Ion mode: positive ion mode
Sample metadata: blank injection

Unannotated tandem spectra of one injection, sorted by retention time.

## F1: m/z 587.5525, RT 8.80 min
mz=80.9488 int=92
mz=82.9463 int=80
mz=150.9296 int=103
mz=160.0417 int=71
mz=178.9232 int=83
mz=179.0826 int=89
mz=250.8549 int=68
mz=255.1077 int=77
mz=281.2910 int=228
mz=283.1485 int=68
mz=309.3248 int=127
mz=316.9366 int=71
mz=338.2772 int=65
mz=357.9577 int=65
mz=391.9637 int=92
mz=415.9459 int=83
mz=454.2362 int=71
mz=454.2805 int=86
mz=558.0096 int=420
mz=559.0237 int=127
mz=586.0497 int=322
mz=587.5518 int=999

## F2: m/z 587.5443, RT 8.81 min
mz=80.9462 int=77
mz=98.9838 int=64
mz=101.0558 int=62
mz=108.0856 int=48
mz=115.0778 int=40
mz=179.0669 int=44
mz=218.9111 int=48
mz=227.1281 int=53
mz=246.9253 int=64
mz=248.8580 int=46
mz=250.8554 int=44
mz=281.2977 int=105
mz=288.9500 int=40
mz=309.3333 int=40
mz=323.1204 int=51
mz=356.1736 int=40
mz=447.4271 int=42
mz=469.3250 int=46
mz=558.0142 int=185
mz=558.1066 int=49
mz=584.1965 int=66
mz=587.5509 int=999

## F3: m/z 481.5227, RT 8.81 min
mz=107.9757 int=80
mz=137.0578 int=114
mz=148.0522 int=62
mz=195.1242 int=71
mz=196.9934 int=59
mz=198.1201 int=62
mz=217.0875 int=71
mz=242.2746 int=59
mz=281.1662 int=90
mz=309.1256 int=118
mz=311.0178 int=68
mz=313.0430 int=62
mz=316.0789 int=49
mz=327.3423 int=71
mz=419.2059 int=62
mz=452.3009 int=71
mz=479.2332 int=65
mz=479.2609 int=59
mz=479.3513 int=49
mz=481.5170 int=999

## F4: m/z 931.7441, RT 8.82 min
mz=80.9472 int=24
mz=85.0637 int=28
mz=108.0894 int=33
mz=183.0990 int=25
mz=185.1324 int=25
mz=191.0951 int=25
mz=229.1363 int=25
mz=260.2415 int=28
mz=261.2237 int=24
mz=267.1593 int=25
mz=288.9913 int=40
mz=458.0548 int=34
mz=661.9558 int=34
mz=716.5111 int=24
mz=721.3715 int=28
mz=742.9581 int=26
mz=762.3403 int=28
mz=825.0598 int=25
mz=871.1817 int=37
mz=928.2382 int=26
mz=929.7210 int=38
mz=931.7426 int=999

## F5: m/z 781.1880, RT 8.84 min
mz=81.0279 int=100
mz=108.0912 int=103
mz=116.0458 int=91
mz=157.1188 int=94
mz=173.1251 int=94
mz=204.1536 int=87
mz=224.0754 int=81
mz=283.0466 int=115
mz=284.7098 int=94
mz=286.0089 int=175
mz=291.2276 int=112
mz=299.0729 int=140
mz=344.8996 int=112
mz=361.0303 int=109
mz=373.0924 int=87
mz=447.3075 int=156
mz=504.1328 int=94
mz=552.3792 int=109
mz=615.1832 int=84
mz=777.3246 int=97
mz=779.6089 int=100
mz=781.1856 int=999

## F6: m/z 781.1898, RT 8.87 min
mz=108.0881 int=153
mz=117.0908 int=127
mz=175.1390 int=160
mz=193.1315 int=101
mz=205.0723 int=104
mz=232.8523 int=98
mz=243.0328 int=98
mz=249.8264 int=98
mz=257.1445 int=95
mz=266.9935 int=108
mz=299.2399 int=111
mz=342.7705 int=108
mz=343.0170 int=127
mz=357.0792 int=121
mz=371.0995 int=134
mz=372.1047 int=144
mz=373.1145 int=170
mz=378.8609 int=104
mz=457.3007 int=114
mz=534.3854 int=118
mz=779.5014 int=173
mz=781.1902 int=999

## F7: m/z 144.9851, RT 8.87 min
mz=85.0364 int=68
mz=93.0687 int=42
mz=103.9536 int=44
mz=121.9431 int=53
mz=121.9657 int=999
mz=123.9126 int=60
mz=123.9667 int=126
mz=131.9636 int=84
mz=133.9587 int=64
mz=144.9835 int=465

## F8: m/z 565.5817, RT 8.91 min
mz=123.0428 int=52
mz=181.0647 int=65
mz=209.2068 int=45
mz=281.2939 int=244
mz=282.2802 int=999
mz=283.2824 int=154
mz=284.2898 int=50
mz=299.3073 int=161
mz=299.8837 int=42
mz=300.3130 int=75
mz=304.2190 int=48
mz=309.0458 int=44
mz=309.3264 int=169
mz=310.3115 int=590
mz=311.3130 int=275
mz=326.2792 int=41
mz=327.3392 int=157
mz=328.3322 int=67
mz=562.5721 int=193
mz=563.3144 int=44
mz=563.3726 int=86
mz=563.5585 int=61

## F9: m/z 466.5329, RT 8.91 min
mz=82.9436 int=28
mz=86.0951 int=33
mz=101.0602 int=34
mz=196.1305 int=35
mz=216.1733 int=27
mz=240.0943 int=30
mz=241.0239 int=33
mz=242.2880 int=35
mz=270.3210 int=37
mz=297.0258 int=34
mz=349.0585 int=27
mz=400.7848 int=24
mz=402.2991 int=27
mz=449.8156 int=27
mz=452.8285 int=27
mz=464.4387 int=30
mz=464.5318 int=40
mz=466.5351 int=999

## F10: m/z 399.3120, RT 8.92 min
mz=92.9456 int=63
mz=97.0989 int=61
mz=115.9636 int=74
mz=121.0670 int=53
mz=149.1253 int=70
mz=172.9252 int=63
mz=209.0839 int=57
mz=226.9079 int=53
mz=287.1090 int=53
mz=288.9623 int=49
mz=341.1140 int=59
mz=346.9866 int=49
mz=357.9903 int=102
mz=367.1306 int=57
mz=367.9810 int=61
mz=368.0016 int=91
mz=378.0041 int=169
mz=379.1626 int=49
mz=379.3116 int=83
mz=389.0048 int=51
mz=397.2924 int=78
mz=399.3087 int=999

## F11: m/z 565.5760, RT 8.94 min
mz=87.0568 int=43
mz=209.0757 int=43
mz=281.2928 int=259
mz=282.2800 int=928
mz=283.2848 int=121
mz=298.2706 int=39
mz=299.3071 int=327
mz=300.3011 int=79
mz=309.3274 int=149
mz=310.3103 int=999
mz=311.3170 int=185
mz=327.3383 int=195
mz=328.3514 int=116
mz=329.3316 int=70
mz=427.2490 int=39
mz=490.2256 int=39
mz=500.9886 int=54
mz=540.4255 int=69
mz=562.5748 int=221
mz=563.3677 int=141
mz=563.4007 int=100
mz=563.5716 int=79

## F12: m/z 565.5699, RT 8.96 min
mz=228.2310 int=35
mz=235.1182 int=31
mz=271.1557 int=32
mz=281.2941 int=138
mz=282.2809 int=750
mz=283.2328 int=58
mz=283.2823 int=139
mz=299.3158 int=44
mz=309.3275 int=96
mz=310.3106 int=819
mz=311.3124 int=232
mz=312.3067 int=38
mz=327.3366 int=158
mz=329.3405 int=40
mz=344.1147 int=49
mz=455.3557 int=32
mz=562.4012 int=39
mz=562.5210 int=38
mz=562.5739 int=113
mz=563.3776 int=74
mz=563.5753 int=58
mz=565.5639 int=999

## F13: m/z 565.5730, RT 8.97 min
mz=229.1037 int=40
mz=251.1126 int=44
mz=281.2888 int=255
mz=282.2804 int=999
mz=283.2799 int=218
mz=284.3397 int=38
mz=299.3073 int=224
mz=300.3048 int=67
mz=309.2637 int=50
mz=309.3229 int=135
mz=309.3575 int=41
mz=310.3089 int=740
mz=311.3148 int=184
mz=327.3369 int=253
mz=328.3330 int=67
mz=400.1625 int=46
mz=453.3595 int=56
mz=545.4628 int=43
mz=562.5593 int=166
mz=563.3680 int=86
mz=563.5621 int=61
mz=565.5676 int=972

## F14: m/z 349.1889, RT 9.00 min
mz=80.9472 int=66
mz=84.0399 int=52
mz=98.9810 int=121
mz=123.0329 int=58
mz=180.1030 int=63
mz=209.1646 int=118
mz=271.0206 int=58
mz=271.1110 int=86
mz=280.1035 int=63
mz=347.1701 int=58
mz=347.2286 int=75
mz=349.1882 int=999

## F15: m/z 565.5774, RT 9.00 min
mz=99.0727 int=57
mz=123.0800 int=54
mz=167.1430 int=49
mz=226.0889 int=57
mz=281.2922 int=322
mz=282.2785 int=768
mz=283.2792 int=167
mz=284.8145 int=74
mz=299.3072 int=221
mz=300.3080 int=54
mz=309.3311 int=172
mz=310.2785 int=72
mz=310.3129 int=999
mz=311.3140 int=345
mz=327.3421 int=121
mz=328.3306 int=57
mz=337.1576 int=51
mz=365.1259 int=51
mz=407.2171 int=74
mz=562.5664 int=83
mz=563.3565 int=88
mz=563.5798 int=185

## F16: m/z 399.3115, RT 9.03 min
mz=94.9449 int=49
mz=95.0855 int=66
mz=115.9629 int=115
mz=125.0657 int=43
mz=142.0920 int=66
mz=151.9758 int=51
mz=175.1430 int=68
mz=191.9037 int=41
mz=221.0653 int=60
mz=226.9723 int=66
mz=253.1276 int=49
mz=295.9733 int=58
mz=313.1342 int=49
mz=338.3389 int=43
mz=339.1592 int=43
mz=352.3993 int=55
mz=360.0052 int=49
mz=378.0064 int=160
mz=383.1888 int=47
mz=385.0108 int=49
mz=397.2843 int=43
mz=399.3077 int=999

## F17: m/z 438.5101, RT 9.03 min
mz=98.9797 int=57
mz=107.0485 int=57
mz=111.0806 int=51
mz=123.0353 int=60
mz=124.9311 int=46
mz=128.0682 int=157
mz=197.0756 int=66
mz=211.0938 int=57
mz=289.1475 int=49
mz=309.1594 int=66
mz=377.1558 int=66
mz=377.1870 int=51
mz=401.8100 int=71
mz=436.2808 int=71
mz=436.4149 int=66
mz=438.5063 int=999

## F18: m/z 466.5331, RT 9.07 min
mz=130.0975 int=30
mz=133.0880 int=35
mz=135.1130 int=41
mz=141.0927 int=24
mz=198.8625 int=22
mz=225.1084 int=30
mz=235.1326 int=27
mz=240.0233 int=33
mz=242.2863 int=38
mz=270.3325 int=26
mz=298.0950 int=23
mz=299.1592 int=24
mz=310.9709 int=33
mz=378.1023 int=38
mz=397.0209 int=26
mz=397.1952 int=22
mz=407.2144 int=48
mz=451.0284 int=24
mz=453.8174 int=30
mz=461.8987 int=24
mz=464.9555 int=46
mz=466.5338 int=999

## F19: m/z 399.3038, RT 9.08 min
mz=82.9420 int=66
mz=83.0830 int=50
mz=115.9601 int=80
mz=116.9691 int=64
mz=117.9569 int=85
mz=131.0902 int=52
mz=149.9879 int=74
mz=151.9476 int=58
mz=169.0868 int=62
mz=176.0460 int=54
mz=190.9013 int=64
mz=229.9306 int=68
mz=230.1275 int=54
mz=323.2174 int=50
mz=325.1669 int=66
mz=336.0761 int=52
mz=348.1806 int=83
mz=367.9991 int=87
mz=377.9940 int=68
mz=387.0085 int=91
mz=397.1799 int=138
mz=399.3087 int=999

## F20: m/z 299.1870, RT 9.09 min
mz=129.9852 int=55
mz=133.0883 int=104
mz=162.0516 int=72
mz=207.0986 int=65
mz=239.1454 int=75
mz=253.1820 int=98
mz=261.1139 int=111
mz=281.1611 int=104
mz=283.1853 int=179
mz=284.0689 int=75
mz=297.1354 int=59
mz=297.2373 int=72
mz=299.1844 int=999

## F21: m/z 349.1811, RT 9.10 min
mz=207.0630 int=47
mz=220.1010 int=50
mz=277.1536 int=70
mz=291.1201 int=79
mz=296.2925 int=62
mz=303.1277 int=70
mz=335.2651 int=47
mz=338.7808 int=76
mz=347.1740 int=97
mz=347.3478 int=67
mz=349.1838 int=999

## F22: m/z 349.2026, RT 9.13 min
mz=98.9841 int=962
mz=177.0920 int=999
mz=192.1372 int=703
mz=209.1394 int=999
mz=235.1271 int=703
mz=236.8866 int=962
mz=285.8283 int=925
mz=347.1862 int=703

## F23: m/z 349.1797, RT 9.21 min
mz=80.9467 int=37
mz=102.0636 int=54
mz=107.0824 int=51
mz=209.0720 int=49
mz=213.1307 int=44
mz=240.1508 int=58
mz=258.1454 int=54
mz=301.1691 int=42
mz=303.1898 int=37
mz=347.1731 int=42
mz=347.2018 int=47
mz=349.1837 int=999

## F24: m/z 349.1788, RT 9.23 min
mz=113.0621 int=38
mz=125.0966 int=35
mz=135.9599 int=53
mz=216.0972 int=41
mz=233.9884 int=35
mz=347.1255 int=48
mz=347.1735 int=102
mz=347.2438 int=37
mz=347.3674 int=25
mz=349.1820 int=999

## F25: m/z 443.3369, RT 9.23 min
mz=111.0848 int=105
mz=132.9900 int=58
mz=158.9940 int=109
mz=164.0833 int=95
mz=173.0462 int=71
mz=260.1093 int=78
mz=283.0995 int=71
mz=291.1082 int=75
mz=291.9649 int=61
mz=311.1494 int=82
mz=379.2175 int=68
mz=405.3249 int=82
mz=422.9868 int=71
mz=423.2351 int=58
mz=440.5047 int=54
mz=441.2658 int=82
mz=441.3159 int=102
mz=443.3353 int=999

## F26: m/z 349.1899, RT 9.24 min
mz=267.0635 int=284
mz=291.1205 int=333
mz=311.0898 int=259
mz=347.0992 int=234
mz=347.1776 int=999
mz=347.2225 int=210
mz=347.3062 int=321

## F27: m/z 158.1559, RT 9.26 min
mz=102.0889 int=50
mz=111.0577 int=103
mz=113.0676 int=59
mz=125.0579 int=106
mz=133.9754 int=78
mz=149.9576 int=100
mz=158.1535 int=999

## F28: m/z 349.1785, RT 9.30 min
mz=132.9868 int=680
mz=147.0074 int=839
mz=162.9036 int=759
mz=177.0934 int=999
mz=179.0264 int=680
mz=181.1438 int=680
mz=225.1244 int=799
mz=267.1623 int=999
mz=272.1664 int=719
mz=273.2356 int=799
mz=347.2013 int=799

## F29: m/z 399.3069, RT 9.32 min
mz=135.1173 int=63
mz=182.0801 int=53
mz=197.0763 int=110
mz=197.1180 int=72
mz=204.9740 int=63
mz=222.9722 int=91
mz=225.0299 int=60
mz=225.9299 int=81
mz=229.9281 int=63
mz=235.1253 int=72
mz=247.9340 int=56
mz=339.1471 int=75
mz=368.9961 int=63
mz=377.9990 int=66
mz=379.3097 int=56
mz=382.9094 int=75
mz=397.1939 int=97
mz=397.2180 int=100
mz=397.2862 int=128
mz=397.3390 int=56
mz=397.3736 int=69
mz=399.3080 int=999

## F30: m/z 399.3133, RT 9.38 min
mz=115.9640 int=72
mz=117.9631 int=59
mz=136.9516 int=45
mz=148.9531 int=55
mz=149.9880 int=51
mz=153.1162 int=57
mz=188.0029 int=51
mz=208.9222 int=45
mz=209.1185 int=53
mz=231.0640 int=47
mz=283.9568 int=45
mz=289.9413 int=65
mz=300.8878 int=57
mz=329.9570 int=53
mz=348.9896 int=51
mz=367.9962 int=51
mz=379.0062 int=51
mz=388.0169 int=47
mz=397.0705 int=70
mz=397.1960 int=76
mz=397.3060 int=125
mz=399.3078 int=999

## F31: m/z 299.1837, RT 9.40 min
mz=109.0695 int=63
mz=133.0905 int=66
mz=139.0726 int=88
mz=223.1982 int=60
mz=225.1845 int=69
mz=269.1521 int=85
mz=280.1813 int=94
mz=282.0788 int=56
mz=297.2002 int=66
mz=299.1829 int=999

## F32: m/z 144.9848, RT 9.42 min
mz=96.0446 int=74
mz=103.9546 int=24
mz=121.9655 int=999
mz=122.9662 int=33
mz=131.9626 int=211
mz=133.9599 int=23
mz=144.9817 int=399

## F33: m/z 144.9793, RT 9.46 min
mz=115.9590 int=25
mz=121.9662 int=999
mz=123.9622 int=99
mz=131.9630 int=109
mz=133.9577 int=31
mz=144.9819 int=260

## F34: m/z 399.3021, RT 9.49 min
mz=111.0794 int=63
mz=135.1190 int=59
mz=155.0599 int=46
mz=167.0903 int=56
mz=209.0615 int=56
mz=210.9312 int=63
mz=231.0581 int=50
mz=327.9924 int=78
mz=334.1698 int=46
mz=337.3529 int=59
mz=342.7755 int=59
mz=362.2702 int=65
mz=369.0000 int=52
mz=369.7331 int=63
mz=377.8546 int=72
mz=378.0022 int=119
mz=379.0002 int=59
mz=387.0146 int=117
mz=388.0059 int=70
mz=397.1711 int=50
mz=397.2952 int=91
mz=399.3070 int=999

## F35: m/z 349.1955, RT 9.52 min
mz=82.0663 int=500
mz=97.0641 int=552
mz=171.9734 int=526
mz=179.8814 int=473
mz=211.0951 int=500
mz=230.8895 int=999
mz=269.0900 int=657
mz=276.1500 int=552
mz=276.1957 int=421
mz=291.1819 int=920
mz=292.0932 int=788
mz=307.0930 int=605
mz=346.9977 int=526
mz=347.1895 int=815

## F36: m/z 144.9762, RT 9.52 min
mz=103.9508 int=36
mz=121.9651 int=999
mz=131.9634 int=176

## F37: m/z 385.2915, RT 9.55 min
mz=137.0568 int=91
mz=161.9693 int=68
mz=177.1657 int=88
mz=181.1562 int=75
mz=268.8834 int=59
mz=301.0315 int=55
mz=321.3127 int=65
mz=327.1451 int=78
mz=338.3388 int=140
mz=339.3427 int=75
mz=383.2010 int=52
mz=383.2452 int=98
mz=383.2744 int=137
mz=385.2919 int=999

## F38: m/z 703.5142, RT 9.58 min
mz=85.0598 int=147
mz=117.0931 int=355
mz=141.1010 int=123
mz=159.0687 int=147
mz=185.1292 int=133
mz=225.8812 int=123
mz=233.1753 int=213
mz=241.1273 int=137
mz=255.0855 int=161
mz=263.1458 int=128
mz=273.6945 int=133
mz=293.3119 int=151
mz=436.3443 int=133
mz=467.3119 int=161
mz=487.3167 int=147
mz=502.4019 int=147
mz=535.1779 int=128
mz=678.4066 int=189
mz=699.3571 int=133
mz=700.0734 int=147
mz=701.3442 int=166
mz=703.5172 int=999

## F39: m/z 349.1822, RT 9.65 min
mz=182.9644 int=31
mz=205.1254 int=22
mz=250.1446 int=25
mz=261.1080 int=30
mz=281.1319 int=30
mz=285.2150 int=23
mz=287.1193 int=32
mz=302.2592 int=33
mz=310.9614 int=21
mz=333.2025 int=25
mz=333.9765 int=25
mz=347.1069 int=21
mz=347.1357 int=41
mz=347.1779 int=21
mz=347.2191 int=28
mz=349.1830 int=999

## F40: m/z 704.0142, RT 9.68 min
mz=168.1175 int=72
mz=190.8966 int=65
mz=197.0554 int=65
mz=197.0782 int=72
mz=207.0555 int=65
mz=233.1640 int=72
mz=235.1605 int=59
mz=292.3010 int=115
mz=306.2444 int=113
mz=309.0067 int=74
mz=311.1483 int=65
mz=471.3446 int=63
mz=508.9519 int=63
mz=622.1445 int=61
mz=634.2922 int=83
mz=648.6106 int=59
mz=686.4441 int=65
mz=700.6288 int=74
mz=701.4910 int=59
mz=701.6426 int=63
mz=701.8358 int=65
mz=704.0176 int=999

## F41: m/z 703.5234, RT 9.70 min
mz=169.0457 int=92
mz=250.0179 int=89
mz=251.0557 int=92
mz=277.2258 int=181
mz=277.2985 int=102
mz=282.1042 int=109
mz=362.0501 int=82
mz=368.2198 int=78
mz=415.2053 int=119
mz=418.3331 int=82
mz=537.0352 int=99
mz=671.0433 int=89
mz=700.0731 int=109
mz=700.2806 int=92
mz=700.6378 int=102
mz=700.8813 int=222
mz=700.9996 int=160
mz=701.2989 int=89
mz=701.4417 int=136
mz=701.5343 int=153
mz=701.6497 int=95
mz=703.5211 int=999

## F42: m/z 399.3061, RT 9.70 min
mz=95.0926 int=50
mz=113.1307 int=57
mz=155.0651 int=53
mz=192.0616 int=57
mz=207.1016 int=43
mz=209.0766 int=78
mz=246.9219 int=46
mz=289.9842 int=64
mz=290.9010 int=43
mz=321.3440 int=89
mz=323.0992 int=43
mz=341.2680 int=64
mz=349.7422 int=43
mz=357.9912 int=43
mz=359.9936 int=48
mz=361.0029 int=39
mz=368.0010 int=71
mz=377.9948 int=121
mz=397.1768 int=50
mz=397.2696 int=75
mz=397.3305 int=135
mz=399.3087 int=999

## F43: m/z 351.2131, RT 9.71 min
mz=207.1382 int=56
mz=209.0693 int=46
mz=209.1413 int=50
mz=251.1192 int=40
mz=262.8965 int=64
mz=288.9161 int=34
mz=291.1182 int=74
mz=291.1501 int=54
mz=315.0867 int=34
mz=333.3151 int=50
mz=346.2777 int=34
mz=347.8563 int=48
mz=348.9615 int=44
mz=349.1855 int=999
mz=349.2802 int=40

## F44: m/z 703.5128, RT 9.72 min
mz=87.0449 int=138
mz=108.0843 int=98
mz=187.0996 int=80
mz=233.1767 int=90
mz=239.8871 int=83
mz=255.0563 int=90
mz=284.1467 int=87
mz=286.1256 int=87
mz=291.2220 int=87
mz=362.9825 int=98
mz=516.9918 int=141
mz=533.1721 int=83
mz=577.9286 int=87
mz=656.3135 int=98
mz=675.7445 int=94
mz=676.9681 int=116
mz=700.3103 int=90
mz=700.5118 int=145
mz=701.4749 int=80
mz=701.5416 int=105
mz=701.5930 int=80
mz=703.5173 int=999

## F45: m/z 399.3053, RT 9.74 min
mz=115.9647 int=53
mz=123.0415 int=45
mz=128.9626 int=37
mz=153.1274 int=40
mz=168.0010 int=42
mz=187.9786 int=34
mz=197.0818 int=76
mz=198.0480 int=33
mz=222.9254 int=37
mz=232.9926 int=54
mz=246.0106 int=34
mz=251.1239 int=39
mz=257.0084 int=34
mz=267.1206 int=45
mz=332.9415 int=36
mz=345.9923 int=40
mz=353.1910 int=33
mz=367.9996 int=105
mz=378.0044 int=90
mz=387.0184 int=40
mz=394.9525 int=34
mz=399.3081 int=999

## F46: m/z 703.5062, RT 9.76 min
mz=80.9446 int=55
mz=81.0692 int=62
mz=117.0850 int=73
mz=183.2082 int=66
mz=195.8034 int=85
mz=203.0273 int=55
mz=211.0956 int=64
mz=261.1286 int=73
mz=322.7049 int=71
mz=379.7467 int=82
mz=450.9743 int=73
mz=467.3100 int=82
mz=496.2899 int=64
mz=513.4719 int=73
mz=678.9803 int=59
mz=692.5596 int=78
mz=700.2670 int=71
mz=700.8630 int=71
mz=701.0403 int=112
mz=701.4149 int=59
mz=701.5637 int=146
mz=703.5151 int=999

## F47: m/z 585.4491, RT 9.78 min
mz=89.0636 int=46
mz=137.1252 int=32
mz=173.0769 int=56
mz=187.0925 int=30
mz=196.0831 int=40
mz=197.1158 int=32
mz=215.0054 int=36
mz=217.1084 int=40
mz=244.1620 int=33
mz=259.0797 int=32
mz=265.1356 int=33
mz=309.1318 int=32
mz=333.1684 int=37
mz=347.9623 int=37
mz=391.3678 int=46
mz=397.1846 int=33
mz=496.2044 int=30
mz=537.0618 int=46
mz=558.0115 int=81
mz=583.3380 int=36
mz=583.4853 int=38
mz=585.4495 int=999

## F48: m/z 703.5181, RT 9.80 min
mz=190.9030 int=79
mz=232.1311 int=100
mz=238.8336 int=117
mz=239.1311 int=82
mz=249.0983 int=82
mz=267.1180 int=69
mz=293.0779 int=113
mz=305.1699 int=82
mz=355.3031 int=117
mz=364.9804 int=72
mz=371.1034 int=79
mz=455.2222 int=113
mz=585.4347 int=82
mz=656.5829 int=69
mz=659.3237 int=82
mz=667.6104 int=69
mz=669.3404 int=106
mz=681.4637 int=69
mz=687.4799 int=79
mz=700.0887 int=89
mz=700.4720 int=89
mz=703.5161 int=999

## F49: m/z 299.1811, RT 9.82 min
mz=99.0715 int=101
mz=115.9617 int=60
mz=150.0853 int=73
mz=154.9727 int=73
mz=195.1376 int=105
mz=200.0829 int=54
mz=213.0196 int=57
mz=214.1054 int=73
mz=214.1351 int=60
mz=217.1334 int=70
mz=218.1693 int=70
mz=234.8993 int=51
mz=235.7283 int=86
mz=253.1813 int=73
mz=253.2052 int=60
mz=278.8927 int=63
mz=297.2409 int=67
mz=299.1833 int=999

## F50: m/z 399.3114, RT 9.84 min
mz=106.0376 int=25
mz=115.9671 int=24
mz=139.9463 int=21
mz=142.9384 int=24
mz=190.9061 int=60
mz=192.0766 int=33
mz=210.9175 int=21
mz=246.9209 int=22
mz=247.9343 int=21
mz=285.9555 int=31
mz=325.9827 int=25
mz=357.9893 int=24
mz=367.9996 int=179
mz=369.0096 int=51
mz=372.3896 int=23
mz=375.9557 int=22
mz=377.9999 int=186
mz=378.9905 int=35
mz=382.4012 int=33
mz=387.0161 int=23
mz=397.2931 int=126
mz=399.3110 int=999

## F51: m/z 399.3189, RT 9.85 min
mz=115.9632 int=238
mz=117.9582 int=186
mz=135.0011 int=156
mz=149.9844 int=189
mz=209.0800 int=141
mz=231.0850 int=119
mz=269.9237 int=104
mz=273.0326 int=97
mz=277.9247 int=123
mz=289.9831 int=115
mz=296.9359 int=111
mz=317.0196 int=119
mz=348.1485 int=141
mz=352.9548 int=115
mz=358.0014 int=208
mz=368.0072 int=312
mz=369.0000 int=323
mz=377.0028 int=182
mz=378.0017 int=999
mz=387.0065 int=279
mz=397.1870 int=137
mz=397.2899 int=186

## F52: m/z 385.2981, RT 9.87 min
mz=115.0755 int=328
mz=117.9606 int=343
mz=121.0606 int=313
mz=123.0440 int=313
mz=123.1151 int=313
mz=185.0461 int=298
mz=191.0988 int=388
mz=193.0836 int=403
mz=205.0913 int=507
mz=217.0456 int=268
mz=228.9133 int=343
mz=253.1390 int=298
mz=270.1085 int=298
mz=281.1486 int=328
mz=327.1416 int=373
mz=338.3394 int=388
mz=383.2094 int=328
mz=383.2733 int=999

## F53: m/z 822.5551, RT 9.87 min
mz=154.0344 int=456
mz=197.1143 int=491
mz=204.1534 int=456
mz=267.1822 int=543
mz=311.1524 int=578
mz=311.9832 int=561
mz=329.2055 int=684
mz=336.7225 int=823
mz=389.2576 int=631
mz=394.7624 int=473
mz=406.0118 int=578
mz=427.2901 int=578
mz=467.8022 int=561
mz=490.0538 int=543
mz=506.3131 int=491
mz=583.3906 int=666
mz=678.4186 int=508
mz=704.5379 int=491
mz=819.2198 int=578
mz=819.3147 int=596
mz=820.5881 int=841
mz=820.9157 int=999

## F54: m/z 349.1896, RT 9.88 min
mz=124.0427 int=37
mz=165.0883 int=29
mz=181.0891 int=39
mz=258.9206 int=51
mz=259.1274 int=35
mz=289.1775 int=46
mz=290.0125 int=33
mz=293.1346 int=64
mz=320.1907 int=49
mz=346.9808 int=48
mz=347.1968 int=88
mz=347.3148 int=44
mz=349.1853 int=999

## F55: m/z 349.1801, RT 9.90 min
mz=133.9700 int=48
mz=135.0819 int=71
mz=182.9616 int=64
mz=253.9037 int=44
mz=276.0039 int=80
mz=281.1402 int=55
mz=282.9782 int=53
mz=291.1572 int=80
mz=328.9420 int=57
mz=334.1498 int=46
mz=347.1400 int=46
mz=347.2318 int=41
mz=349.1851 int=999

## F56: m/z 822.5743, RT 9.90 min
mz=118.0914 int=99
mz=123.0434 int=102
mz=138.1063 int=99
mz=166.1255 int=96
mz=175.1324 int=120
mz=176.1295 int=129
mz=233.1760 int=99
mz=306.2045 int=105
mz=325.8867 int=96
mz=351.2446 int=135
mz=408.2541 int=111
mz=422.2899 int=93
mz=496.3245 int=117
mz=526.2047 int=117
mz=528.1392 int=111
mz=583.3914 int=129
mz=639.4958 int=117
mz=716.6983 int=135
mz=755.5523 int=93
mz=820.5809 int=176
mz=820.9113 int=191
mz=822.5647 int=999

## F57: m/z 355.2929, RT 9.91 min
mz=80.9471 int=549
mz=81.9868 int=674
mz=106.9647 int=474
mz=139.1085 int=449
mz=149.1282 int=799
mz=157.0172 int=399
mz=179.0603 int=449
mz=189.1017 int=474
mz=203.1123 int=549
mz=267.1219 int=449
mz=283.1751 int=399
mz=295.1055 int=574
mz=335.2135 int=749
mz=353.1578 int=999

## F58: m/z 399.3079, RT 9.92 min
mz=74.9382 int=34
mz=115.9670 int=36
mz=124.0421 int=50
mz=159.9680 int=50
mz=233.0762 int=40
mz=237.1105 int=45
mz=254.9043 int=36
mz=263.0033 int=40
mz=283.1175 int=36
mz=295.1554 int=38
mz=311.1555 int=69
mz=334.9513 int=49
mz=367.0005 int=36
mz=367.9922 int=36
mz=368.9905 int=36
mz=378.0042 int=78
mz=379.0020 int=74
mz=387.0108 int=50
mz=397.1859 int=90
mz=397.2269 int=45
mz=397.2881 int=76
mz=399.3107 int=999

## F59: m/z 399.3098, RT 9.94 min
mz=115.9647 int=53
mz=123.1450 int=53
mz=146.9709 int=67
mz=181.9783 int=40
mz=206.9685 int=45
mz=254.9209 int=49
mz=267.1285 int=49
mz=268.9324 int=40
mz=287.9965 int=45
mz=313.9458 int=71
mz=341.1593 int=80
mz=351.1871 int=45
mz=353.6758 int=45
mz=365.2696 int=58
mz=367.0000 int=45
mz=367.9974 int=163
mz=378.0026 int=98
mz=378.9914 int=51
mz=385.0273 int=56
mz=397.1806 int=44
mz=397.2509 int=72
mz=399.3084 int=999

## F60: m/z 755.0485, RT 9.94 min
mz=132.0839 int=116
mz=157.0005 int=133
mz=215.1550 int=218
mz=227.2349 int=138
mz=237.1795 int=129
mz=299.9898 int=173
mz=365.1836 int=89
mz=378.8941 int=93
mz=403.2205 int=93
mz=452.8662 int=160
mz=463.2414 int=129
mz=584.0976 int=93
mz=619.4269 int=93
mz=712.8359 int=102
mz=735.9839 int=147
mz=737.9319 int=107
mz=751.8160 int=111
mz=752.0691 int=133
mz=753.0157 int=191
mz=753.0713 int=155
mz=753.4968 int=107
mz=755.0508 int=999

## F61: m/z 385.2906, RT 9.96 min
mz=83.0870 int=43
mz=184.1671 int=67
mz=196.0202 int=43
mz=199.0348 int=52
mz=211.0894 int=60
mz=217.1035 int=60
mz=223.0788 int=48
mz=226.2172 int=107
mz=237.1094 int=55
mz=253.1120 int=79
mz=265.1060 int=48
mz=269.1368 int=72
mz=295.1500 int=52
mz=297.1586 int=55
mz=339.3420 int=55
mz=362.9837 int=45
mz=383.1496 int=48
mz=383.2094 int=76
mz=383.2609 int=81
mz=383.2792 int=88
mz=383.3131 int=148
mz=385.2906 int=999

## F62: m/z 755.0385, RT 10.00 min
mz=138.0666 int=704
mz=165.1620 int=522
mz=175.1353 int=522
mz=229.1078 int=681
mz=337.1028 int=545
mz=349.1687 int=568
mz=359.2314 int=545
mz=360.7600 int=477
mz=447.2163 int=545
mz=482.3968 int=477
mz=510.9784 int=500
mz=582.2076 int=500
mz=659.9113 int=999
mz=685.4172 int=794
mz=687.7886 int=568
mz=699.0565 int=522
mz=736.5018 int=545
mz=738.0043 int=545
mz=749.0039 int=500
mz=751.6132 int=999
mz=753.0731 int=568
mz=753.5267 int=590

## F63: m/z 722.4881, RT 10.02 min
mz=252.0575 int=49
mz=305.0782 int=47
mz=331.2050 int=49
mz=383.1425 int=134
mz=384.1469 int=62
mz=455.1957 int=58
mz=467.3169 int=55
mz=467.8070 int=53
mz=495.2632 int=151
mz=532.6952 int=53
mz=551.3294 int=209
mz=552.2962 int=51
mz=552.3328 int=53
mz=607.3808 int=69
mz=608.4164 int=51
mz=633.9855 int=51
mz=663.4581 int=253
mz=664.4515 int=74
mz=665.4559 int=83
mz=685.3644 int=86
mz=685.4321 int=999
mz=686.4390 int=251
